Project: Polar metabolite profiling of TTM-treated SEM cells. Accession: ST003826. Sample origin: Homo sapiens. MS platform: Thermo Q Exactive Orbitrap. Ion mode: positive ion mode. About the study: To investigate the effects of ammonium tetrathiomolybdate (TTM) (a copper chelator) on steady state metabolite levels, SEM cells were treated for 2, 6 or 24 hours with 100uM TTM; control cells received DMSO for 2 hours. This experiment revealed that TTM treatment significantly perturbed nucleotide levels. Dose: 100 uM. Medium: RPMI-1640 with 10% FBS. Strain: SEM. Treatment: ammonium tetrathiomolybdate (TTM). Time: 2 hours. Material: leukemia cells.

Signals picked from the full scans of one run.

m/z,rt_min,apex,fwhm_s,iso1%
74.097,0.44,2.4e6,33,-
237.197,1.08,3.1e6,94,-
629.552,1.32,8.8e5,13,49
790.563,1.34,4.7e6,15,43
904.593,1.34,2.8e6,12,56
906.608,1.34,1.9e6,14,52
838.561,1.34,1.6e6,13,51
627.536,1.34,1.4e6,12,45
836.546,1.36,1.9e6,12,59
538.521,1.36,1.5e6,16,34
788.546,1.36,1.1e6,12,56
880.591,1.36,1.1e6,13,-
700.574,1.38,2.1e6,18,30
776.233,1.38,9.5e5,9,65
762.531,1.38,9.3e5,14,52
836.616,1.40,4.1e6,18,48
766.539,1.40,3.1e6,17,38
756.555,1.40,3.1e6,16,48
794.607,1.40,2.7e6,20,-
838.633,1.40,2.1e6,15,49
768.591,1.40,2.1e6,20,56
854.571,1.40,2.1e6,13,57
792.556,1.40,1.9e6,24,54
830.571,1.40,1.7e6,13,59
778.575,1.40,1.6e6,18,42
748.527,1.40,1.3e6,18,52
798.601,1.40,1.2e6,15,41
726.544,1.40,1.2e6,26,38
512.417,1.40,1.0e6,18,-
654.333,1.40,9.0e5,9,44
882.607,1.40,9.0e5,14,44
702.214,1.40,8.7e5,9,60
721.508,1.40,8.7e5,13,-
902.397,1.40,8.5e5,8,62
786.602,1.42,6.9e7,23,51
808.587,1.42,1.6e7,16,51
784.586,1.42,1.5e7,18,48
832.587,1.42,9.1e6,16,53
782.571,1.42,9.1e6,17,46
814.633,1.42,5.7e6,25,52
